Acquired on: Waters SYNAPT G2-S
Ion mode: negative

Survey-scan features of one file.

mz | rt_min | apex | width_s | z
716.430 | 13.02 | 2.5e2 | 41 | -
154.024 | 13.02 | 2.5e2 | 32 | -
239.071 | 13.02 | 2.4e2 | 63 | -
367.149 | 13.02 | 2.2e2 | 23 | -
565.289 | 13.02 | 1.6e2 | 37 | -
228.164 | 13.02 | 1.6e2 | 41 | -
384.149 | 13.10 | 3.1e2 | 131 | -
299.147 | 13.15 | 1.9e2 | 61 | -
156.904 | 13.15 | 1.8e2 | 61 | -
410.162 | 13.15 | 1.6e2 | 20 | -
222.046 | 13.15 | 1.5e2 | 26 | -
270.206 | 13.20 | 2.8e2 | 64 | -
239.097 | 13.20 | 2.7e2 | 38 | -
383.137 | 13.20 | 2.2e2 | 32 | -
338.203 | 13.25 | 2.3e2 | 23 | -
117.939 | 13.25 | 2.0e2 | 38 | -
291.077 | 13.25 | 1.7e2 | 55 | -
208.992 | 13.30 | 2.8e2 | 125 | -
251.132 | 13.30 | 2.3e2 | 58 | -
380.151 | 13.35 | 2.5e2 | 34 | -
485.255 | 13.40 | 2.8e2 | 242 | -
173.126 | 13.40 | 2.1e2 | 18 | -
245.986 | 13.45 | 3.5e2 | 98 | -
287.221 | 13.45 | 3.4e2 | 38 | -
341.136 | 13.45 | 3.1e2 | 102 | -
310.144 | 13.45 | 2.6e2 | 15 | -
342.192 | 13.50 | 3.3e2 | 49 | -
348.947 | 13.50 | 2.6e2 | 55 | -
171.111 | 13.50 | 2.3e2 | 373 | -
215.171 | 13.58 | 3.5e2 | 67 | -
339.247 | 13.58 | 3.3e2 | 32 | -
503.315 | 13.58 | 3.2e2 | 26 | -
433.317 | 13.58 | 3.1e2 | 26 | -
461.139 | 13.58 | 3.0e2 | 113 | -
251.097 | 13.58 | 2.8e2 | 35 | -
267.234 | 13.58 | 2.7e2 | 44 | -
211.139 | 13.58 | 2.5e2 | 41 | -
354.142 | 13.58 | 2.5e2 | 55 | -
1017.570 | 13.58 | 2.2e2 | 168 | -
227.170 | 13.58 | 2.2e2 | 40 | -
481.311 | 13.63 | 3.3e2 | 23 | -
459.308 | 13.63 | 3.2e2 | 49 | -
327.253 | 13.63 | 3.1e2 | 20 | -
441.186 | 13.63 | 3.0e2 | 38 | -
297.166 | 13.63 | 3.0e2 | 41 | -
399.171 | 13.63 | 2.6e2 | 49 | -
323.161 | 13.63 | 2.6e2 | 29 | -
617.318 | 13.63 | 2.5e2 | 40 | -
244.988 | 13.63 | 2.2e2 | 20 | -
572.311 | 13.68 | 3.4e2 | 23 | -
411.206 | 13.68 | 3.0e2 | 29 | -
401.112 | 13.68 | 2.9e2 | 58 | -
570.311 | 13.68 | 2.9e2 | 43 | -
295.153 | 13.68 | 2.8e2 | 52 | -
293.210 | 13.68 | 2.5e2 | 81 | -
113.938 | 13.68 | 2.5e2 | 76 | -
349.233 | 13.68 | 2.2e2 | 133 | -
201.119 | 13.73 | 3.5e2 | 110 | -
336.223 | 13.73 | 3.4e2 | 49 | -
599.346 | 13.73 | 3.4e2 | 52 | -
408.177 | 13.73 | 3.4e2 | 145 | -
380.263 | 13.73 | 3.3e2 | 29 | -
223.138 | 13.73 | 3.2e2 | 35 | -
84.950 | 13.73 | 3.1e2 | 128 | -
327.249 | 13.73 | 3.0e2 | 46 | -
475.154 | 13.73 | 3.0e2 | 96 | -
641.383 | 13.73 | 2.9e2 | 46 | -
285.243 | 13.73 | 2.9e2 | 98 | -
429.137 | 13.73 | 2.9e2 | 90 | -
298.244 | 13.73 | 2.8e2 | 32 | -
697.441 | 13.73 | 2.8e2 | 23 | -
586.330 | 13.73 | 2.8e2 | 32 | -
207.109 | 13.73 | 2.6e2 | 24 | -
413.220 | 13.78 | 3.4e2 | 35 | -
269.177 | 13.78 | 3.4e2 | 40 | -
1176.672 | 13.78 | 3.1e2 | 26 | -
637.379 | 13.78 | 3.0e2 | 37 | -
577.414 | 13.78 | 2.9e2 | 26 | -
355.278 | 13.78 | 2.7e2 | 23 | -
143.998 | 13.78 | 2.7e2 | 32 | -
299.184 | 13.78 | 2.7e2 | 72 | -
499.279 | 13.78 | 2.6e2 | 29 | -
327.212 | 13.78 | 2.4e2 | 44 | -
625.429 | 13.78 | 2.3e2 | 29 | -
835.423 | 13.83 | 3.0e2 | 95 | -
287.185 | 13.83 | 2.8e2 | 12 | -
237.153 | 13.83 | 2.8e2 | 44 | -
342.195 | 13.83 | 2.5e2 | 26 | -
712.559 | 13.88 | 3.5e2 | 81 | -
441.236 | 13.88 | 3.3e2 | 99 | -
840.417 | 13.88 | 3.2e2 | 81 | -
641.427 | 13.88 | 3.2e2 | 49 | -
365.144 | 13.88 | 3.2e2 | 105 | -
237.081 | 13.88 | 3.1e2 | 75 | -
588.442 | 13.88 | 2.9e2 | 23 | -
749.490 | 13.93 | 3.5e2 | 29 | -
559.407 | 13.93 | 3.1e2 | 52 | -
367.206 | 13.93 | 2.9e2 | 43 | -
394.162 | 13.93 | 2.8e2 | 558 | -
293.138 | 13.93 | 2.7e2 | 151 | -
563.474 | 13.98 | 3.3e2 | 47 | -
186.121 | 13.98 | 3.2e2 | 61 | -
157.910 | 13.98 | 3.0e2 | 20 | -
165.030 | 13.98 | 3.0e2 | 63 | -
328.180 | 13.98 | 2.4e2 | 183 | -
166.934 | 14.06 | 3.4e2 | 321 | -
249.036 | 14.06 | 3.3e2 | 49 | -
717.486 | 14.06 | 3.1e2 | 55 | -
766.522 | 14.06 | 2.8e2 | 32 | -
200.865 | 14.06 | 2.4e2 | 49 | -
193.095 | 14.11 | 3.6e2 | 41 | -
501.443 | 14.11 | 3.4e2 | 15 | -
277.181 | 14.11 | 3.3e2 | 116 | -
817.448 | 14.11 | 3.1e2 | 61 | -
745.511 | 14.11 | 3.0e2 | 29 | -
761.528 | 14.11 | 2.4e2 | 35 | -
243.199 | 14.16 | 3.5e2 | 84 | -
377.152 | 14.16 | 3.5e2 | 67 | -
719.517 | 14.16 | 3.1e2 | 29 | -
93.058 | 14.16 | 3.1e2 | 58 | -
503.315 | 14.16 | 3.0e2 | 18 | -
243.182 | 14.16 | 2.9e2 | 76 | -
223.139 | 14.16 | 2.7e2 | 32 | -
653.423 | 14.16 | 2.6e2 | 44 | -
913.537 | 14.21 | 3.3e2 | 55 | -
837.553 | 14.21 | 3.3e2 | 116 | -
365.192 | 14.21 | 3.0e2 | 18 | -
151.050 | 14.21 | 2.9e2 | 81 | -
653.545 | 14.21 | 2.9e2 | 58 | -
725.462 | 14.21 | 2.8e2 | 104 | -
152.045 | 14.21 | 2.8e2 | 15 | -
431.168 | 14.26 | 3.4e2 | 38 | -
735.489 | 14.26 | 3.1e2 | 44 | -
652.548 | 14.26 | 2.9e2 | 26 | -
341.136 | 14.26 | 2.8e2 | 15 | -
707.498 | 14.31 | 3.0e2 | 52 | -
790.574 | 14.31 | 2.7e2 | 24 | -
208.992 | 14.36 | 3.5e2 | 72 | -
156.990 | 14.36 | 3.3e2 | 116 | -
790.559 | 14.36 | 3.1e2 | 47 | -
537.460 | 14.36 | 2.7e2 | 32 | -
333.201 | 14.36 | 2.7e2 | 61 | -
309.203 | 14.41 | 3.0e2 | 110 | -
441.185 | 14.41 | 2.3e2 | 32 | -
795.557 | 14.47 | 3.1e2 | 52 | -
327.251 | 14.47 | 2.8e2 | 20 | -
868.527 | 14.47 | 2.8e2 | 107 | -
690.535 | 14.47 | 2.8e2 | 23 | -
298.128 | 14.47 | 2.7e2 | 23 | -
735.527 | 14.47 | 2.3e2 | 46 | -
764.558 | 14.54 | 3.6e2 | 43 | -
313.198 | 14.54 | 3.3e2 | 229 | -
787.551 | 14.54 | 3.1e2 | 20 | -
751.452 | 14.54 | 3.0e2 | 70 | -
712.565 | 14.59 | 3.5e2 | 29 | -
295.153 | 14.59 | 3.5e2 | 20 | -
365.226 | 14.59 | 2.6e2 | 23 | -
517.169 | 14.59 | 2.6e2 | 26 | -
297.167 | 14.65 | 3.5e2 | 76 | -
165.038 | 14.65 | 3.4e2 | 46 | -
749.542 | 14.65 | 2.3e2 | 26 | -
708.565 | 14.70 | 3.0e2 | 26 | -
249.117 | 14.70 | 2.9e2 | 69 | -
503.459 | 14.75 | 2.9e2 | 12 | -
409.391 | 14.75 | 2.7e2 | 44 | -
628.516 | 14.75 | 2.7e2 | 23 | -
654.532 | 14.75 | 2.6e2 | 26 | -
117.931 | 14.75 | 2.6e2 | 29 | -
269.176 | 14.75 | 2.4e2 | 35 | -
475.151 | 14.75 | 2.4e2 | 26 | -
767.570 | 14.80 | 3.5e2 | 29 | -
365.189 | 14.80 | 2.7e2 | 26 | -
323.147 | 14.80 | 2.5e2 | 32 | -
755.491 | 14.85 | 2.7e2 | 67 | -
197.997 | 14.85 | 2.7e2 | 47 | -
544.280 | 14.90 | 2.8e2 | 38 | -
209.087 | 14.95 | 3.1e2 | 46 | -
201.119 | 15.03 | 3.1e2 | 29 | -
258.052 | 15.03 | 3.0e2 | 64 | -
308.912 | 15.03 | 2.9e2 | 64 | -
293.139 | 15.03 | 2.7e2 | 20 | -
267.124 | 15.08 | 3.6e2 | 148 | -
1094.809 | 15.08 | 3.4e2 | 14 | -
492.336 | 15.08 | 3.1e2 | 32 | -
736.592 | 15.13 | 3.0e2 | 23 | -
443.284 | 15.13 | 2.7e2 | 26 | -
244.987 | 15.13 | 2.6e2 | 29 | -
411.306 | 15.18 | 3.3e2 | 58 | -
791.559 | 15.18 | 3.2e2 | 73 | -
808.638 | 15.18 | 3.1e2 | 46 | -
287.185 | 15.18 | 2.8e2 | 41 | -
263.131 | 15.18 | 2.5e2 | 15 | -
193.166 | 15.23 | 3.3e2 | 67 | -
245.986 | 15.23 | 3.1e2 | 174 | -
786.616 | 15.23 | 3.0e2 | 12 | -
805.347 | 15.23 | 2.8e2 | 32 | -
696.501 | 15.28 | 2.8e2 | 20 | -
834.650 | 15.28 | 2.8e2 | 17 | -
249.034 | 15.33 | 3.3e2 | 12 | -
199.103 | 15.33 | 3.1e2 | 93 | -
686.574 | 15.38 | 3.5e2 | 14 | -
519.342 | 15.38 | 2.8e2 | 43 | -
267.233 | 15.38 | 2.7e2 | 32 | -
772.633 | 15.43 | 3.5e2 | 23 | -
751.605 | 15.43 | 3.0e2 | 26 | -
183.017 | 15.43 | 2.8e2 | 23 | -
166.933 | 15.43 | 2.8e2 | 95 | -
505.329 | 15.43 | 2.4e2 | 26 | -
165.028 | 15.51 | 3.3e2 | 78 | -
413.220 | 15.51 | 3.2e2 | 23 | -
282.251 | 15.56 | 3.0e2 | 26 | -
215.042 | 15.56 | 2.7e2 | 29 | -
383.132 | 15.56 | 2.4e2 | 17 | -
291.078 | 15.61 | 3.4e2 | 163 | -
187.048 | 15.61 | 2.8e2 | 32 | -
439.361 | 15.61 | 2.5e2 | 21 | -
313.198 | 15.66 | 3.3e2 | 229 | -
134.875 | 15.71 | 3.0e2 | 21 | -
165.038 | 15.71 | 3.0e2 | 32 | -
441.183 | 15.71 | 2.9e2 | 55 | -
806.662 | 15.76 | 3.2e2 | 15 | -
209.087 | 15.76 | 3.2e2 | 41 | -
850.650 | 15.81 | 3.5e2 | 23 | -
395.303 | 15.81 | 3.5e2 | 26 | -
792.429 | 15.81 | 2.8e2 | 15 | -
792.552 | 15.81 | 2.6e2 | 21 | -
571.314 | 15.86 | 3.4e2 | 134 | -
527.285 | 15.86 | 3.0e2 | 184 | -
847.601 | 15.91 | 3.4e2 | 64 | -
203.946 | 15.91 | 3.0e2 | 64 | -
175.967 | 15.91 | 2.9e2 | 41 | -
173.126 | 15.91 | 2.2e2 | 23 | -
272.231 | 15.99 | 3.5e2 | 58 | -
298.243 | 15.99 | 3.0e2 | 32 | -
323.216 | 15.99 | 3.0e2 | 29 | -
867.522 | 16.04 | 3.5e2 | 49 | -
517.168 | 16.04 | 3.2e2 | 17 | -
863.660 | 16.04 | 3.0e2 | 12 | -
517.364 | 16.04 | 2.4e2 | 23 | -
364.867 | 16.04 | 2.4e2 | 23 | -
867.563 | 16.09 | 3.2e2 | 78 | -
187.141 | 16.09 | 3.1e2 | 29 | -
836.702 | 16.09 | 3.0e2 | 15 | -
638.551 | 16.09 | 2.6e2 | 32 | -
238.076 | 16.14 | 3.2e2 | 40 | -
117.930 | 16.14 | 3.1e2 | 44 | -
1028.752 | 16.14 | 3.0e2 | 15 | -
791.546 | 16.14 | 2.9e2 | 32 | -
283.153 | 16.14 | 2.8e2 | 12 | -
215.169 | 16.14 | 2.7e2 | 58 | -
425.347 | 16.14 | 2.6e2 | 40 | -
365.226 | 16.19 | 3.6e2 | 81 | -
117.938 | 16.19 | 3.4e2 | 35 | -
792.435 | 16.19 | 3.3e2 | 18 | -
367.204 | 16.19 | 3.0e2 | 52 | -
950.759 | 16.19 | 3.0e2 | 12 | -
387.102 | 16.19 | 2.9e2 | 70 | -
171.110 | 16.19 | 2.9e2 | 29 | -
206.947 | 16.19 | 2.9e2 | 20 | -
485.322 | 16.19 | 2.8e2 | 38 | -
868.521 | 16.19 | 2.8e2 | 20 | -
344.954 | 16.24 | 3.0e2 | 38 | -
529.396 | 16.24 | 3.0e2 | 53 | -
351.174 | 16.24 | 2.8e2 | 35 | -
341.262 | 16.24 | 2.8e2 | 24 | -
251.166 | 16.29 | 3.3e2 | 26 | -
124.051 | 16.34 | 3.4e2 | 23 | -
249.117 | 16.34 | 3.2e2 | 61 | -
866.718 | 16.34 | 2.8e2 | 52 | -
216.940 | 16.34 | 2.5e2 | 17 | -
331.185 | 16.40 | 3.2e2 | 47 | -
243.162 | 16.40 | 2.9e2 | 41 | -
313.160 | 16.47 | 3.5e2 | 35 | -
756.615 | 16.47 | 3.5e2 | 20 | -
220.969 | 16.47 | 3.2e2 | 61 | -
345.129 | 16.47 | 2.9e2 | 29 | -
300.121 | 16.47 | 2.6e2 | 29 | -
282.251 | 16.52 | 3.4e2 | 61 | -
296.948 | 16.52 | 3.4e2 | 69 | -
195.032 | 16.52 | 3.4e2 | 140 | -
269.176 | 16.52 | 3.4e2 | 87 | -
286.142 | 16.52 | 3.3e2 | 32 | -
225.153 | 16.52 | 3.0e2 | 84 | -
337.160 | 16.52 | 2.8e2 | 26 | -
497.308 | 16.57 | 3.2e2 | 26 | -
924.743 | 16.57 | 3.2e2 | 15 | -
329.227 | 16.63 | 3.4e2 | 64 | -
536.854 | 16.63 | 3.4e2 | 21 | -
445.127 | 16.63 | 3.4e2 | 79 | -
570.309 | 16.63 | 3.4e2 | 84 | -
655.381 | 16.63 | 3.4e2 | 52 | -
723.525 | 16.63 | 3.3e2 | 47 | -
265.109 | 16.63 | 3.2e2 | 105 | -
585.330 | 16.63 | 3.1e2 | 21 | -
223.102 | 16.63 | 2.8e2 | 17 | -
441.235 | 16.68 | 3.5e2 | 98 | -
598.468 | 16.68 | 3.4e2 | 35 | -
383.132 | 16.68 | 3.2e2 | 151 | -
223.122 | 16.68 | 3.1e2 | 15 | -
298.126 | 16.68 | 3.0e2 | 49 | -
740.618 | 16.68 | 2.8e2 | 15 | -
301.161 | 16.68 | 2.7e2 | 32 | -
272.998 | 16.73 | 3.2e2 | 26 | -
754.601 | 16.73 | 3.2e2 | 58 | -
229.148 | 16.78 | 3.3e2 | 84 | -
223.124 | 16.78 | 3.2e2 | 58 | -
336.221 | 16.78 | 3.0e2 | 69 | -
736.427 | 16.78 | 2.8e2 | 44 | -
684.381 | 16.83 | 3.2e2 | 128 | -
875.637 | 16.83 | 3.0e2 | 67 | -
498.283 | 16.83 | 2.9e2 | 32 | -
281.138 | 16.83 | 2.9e2 | 70 | -
265.180 | 16.83 | 2.8e2 | 81 | -
201.969 | 16.83 | 2.4e2 | 32 | -
225.153 | 16.88 | 3.6e2 | 156 | -
463.287 | 16.88 | 2.1e2 | 23 | -
214.023 | 16.96 | 3.5e2 | 23 | -
610.522 | 16.96 | 3.3e2 | 113 | -
485.324 | 16.96 | 3.2e2 | 156 | -
319.223 | 16.96 | 3.2e2 | 81 | -
285.132 | 16.96 | 3.1e2 | 111 | -
508.122 | 16.96 | 3.1e2 | 154 | -
499.338 | 16.96 | 2.9e2 | 46 | -
145.940 | 16.96 | 2.9e2 | 75 | -
376.893 | 16.96 | 2.9e2 | 43 | -
363.211 | 16.96 | 2.8e2 | 20 | -
237.911 | 16.96 | 2.8e2 | 32 | -
387.101 | 16.96 | 2.6e2 | 38 | -
736.427 | 17.01 | 3.1e2 | 75 | -
369.161 | 17.01 | 2.6e2 | 26 | -
98.950 | 17.01 | 2.5e2 | 35 | -
399.261 | 17.01 | 2.2e2 | 23 | -
792.431 | 17.06 | 3.2e2 | 73 | -
298.243 | 17.06 | 3.0e2 | 58 | -
1063.558 | 17.06 | 3.0e2 | 26 | -
362.188 | 17.06 | 2.7e2 | 38 | -
171.110 | 17.11 | 3.3e2 | 44 | -
355.276 | 17.16 | 3.2e2 | 43 | -
341.135 | 17.16 | 2.9e2 | 75 | -
187.141 | 17.16 | 2.9e2 | 26 | -
92.939 | 17.21 | 3.1e2 | 37 | -
397.145 | 17.21 | 3.0e2 | 50 | -
526.826 | 17.21 | 2.9e2 | 29 | -
223.102 | 17.21 | 2.9e2 | 90 | -
223.138 | 17.26 | 3.4e2 | 70 | -
529.397 | 17.26 | 3.2e2 | 35 | -
598.469 | 17.26 | 2.8e2 | 49 | -
269.175 | 17.31 | 3.4e2 | 125 | -
585.329 | 17.31 | 2.7e2 | 67 | -
1032.861 | 17.36 | 3.3e2 | 20 | -
310.145 | 17.36 | 3.1e2 | 35 | -
1064.557 | 17.44 | 2.9e2 | 55 | -
351.174 | 17.44 | 2.5e2 | 87 | -
258.052 | 17.49 | 3.0e2 | 73 | -
638.552 | 17.49 | 2.9e2 | 26 | -
492.330 | 17.49 | 2.8e2 | 34 | -
355.240 | 17.49 | 2.6e2 | 26 | -
175.967 | 17.49 | 2.6e2 | 23 | -
581.495 | 17.54 | 2.9e2 | 17 | -
533.262 | 17.54 | 2.8e2 | 18 | -
485.255 | 17.54 | 2.6e2 | 38 | -
359.253 | 17.54 | 2.6e2 | 40 | -
365.139 | 17.54 | 2.5e2 | 23 | -
741.441 | 17.54 | 2.5e2 | 61 | -
365.189 | 17.59 | 2.9e2 | 101 | -
237.912 | 17.59 | 2.7e2 | 84 | -
308.155 | 17.59 | 2.5e2 | 32 | -
211.138 | 17.64 | 3.4e2 | 12 | -
287.221 | 17.64 | 3.4e2 | 58 | -
241.110 | 17.64 | 3.0e2 | 29 | -
441.235 | 17.64 | 2.9e2 | 26 | -
344.955 | 17.64 | 2.9e2 | 70 | -
338.201 | 17.64 | 2.4e2 | 21 | -
103.988 | 17.64 | 2.3e2 | 23 | -
481.310 | 17.64 | 2.3e2 | 26 | -
1074.905 | 17.69 | 3.0e2 | 23 | -
145.060 | 17.69 | 2.8e2 | 52 | -
281.103 | 17.69 | 2.6e2 | 41 | -
323.161 | 17.69 | 2.3e2 | 26 | -
215.170 | 17.74 | 3.0e2 | 154 | -
300.260 | 17.74 | 2.9e2 | 55 | -
234.152 | 17.74 | 2.9e2 | 26 | -
213.060 | 17.74 | 2.7e2 | 37 | -
498.282 | 17.74 | 2.6e2 | 29 | -
765.521 | 17.74 | 2.2e2 | 81 | -
1078.893 | 17.79 | 3.1e2 | 32 | -
251.131 | 17.79 | 3.0e2 | 99 | -
740.620 | 17.79 | 3.0e2 | 38 | -
709.510 | 17.79 | 2.8e2 | 50 | -
333.256 | 17.79 | 2.4e2 | 41 | -
216.941 | 17.84 | 3.1e2 | 75 | -
224.133 | 17.84 | 3.0e2 | 110 | -
282.251 | 17.84 | 2.7e2 | 78 | -
954.575 | 17.84 | 2.6e2 | 69 | -
298.153 | 17.92 | 3.4e2 | 96 | -
132.878 | 17.92 | 2.9e2 | 44 | -
1088.922 | 17.97 | 3.3e2 | 26 | 1
458.849 | 17.97 | 3.2e2 | 32 | -
299.198 | 17.97 | 3.2e2 | 99 | -
942.563 | 17.97 | 3.2e2 | 119 | -
